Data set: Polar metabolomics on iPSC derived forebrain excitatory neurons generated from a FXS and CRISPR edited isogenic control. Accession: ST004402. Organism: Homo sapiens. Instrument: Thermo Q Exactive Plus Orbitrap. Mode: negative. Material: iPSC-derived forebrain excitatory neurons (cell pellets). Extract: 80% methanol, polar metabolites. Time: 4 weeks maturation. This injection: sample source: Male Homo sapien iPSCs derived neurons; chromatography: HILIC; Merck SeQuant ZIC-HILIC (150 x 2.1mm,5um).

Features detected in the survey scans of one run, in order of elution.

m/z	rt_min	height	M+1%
192.041	0.96	4.2e4	-
220.101	0.96	3.7e4	-
115.002	1.01	8.2e4	-
180.041	1.01	6.6e4	-
124.039	1.01	4.8e4	-
107.031	1.01	4.7e4	-
174.049	1.01	4.6e4	-
85.998	1.01	4.0e4	-
160.014	1.01	3.9e4	-
120.043	1.01	3.8e4	-
139.006	1.03	4.4e4	-
163.050	1.03	4.0e4	-
219.052	1.03	3.4e4	-
106.044	1.05	1.2e5	-
106.036	1.05	8.5e4	-
195.067	1.05	8.4e4	-
186.067	1.05	7.8e4	-
174.030	1.05	7.0e4	-
163.069	1.05	6.9e4	-
176.065	1.05	6.5e4	-
182.056	1.05	5.8e4	-
147.075	1.05	5.7e4	-
93.019	1.05	5.2e4	-
160.087	1.05	5.1e4	-
125.054	1.05	5.0e4	-
130.929	1.05	4.9e4	-
221.068	1.05	4.9e4	-
233.068	1.05	4.5e4	-
167.045	1.05	4.2e4	-
229.109	1.05	3.9e4	-
109.998	1.05	3.6e4	-
307.106	1.05	3.3e4	-
154.086	1.08	6.9e4	-
171.102	1.08	6.2e4	-
103.029	1.08	5.3e4	-
135.044	1.08	5.1e4	-
71.012	1.10	3.8e4	-
90.970	1.13	5.1e4	-
179.093	1.13	4.8e4	-
126.055	1.13	3.8e4	-
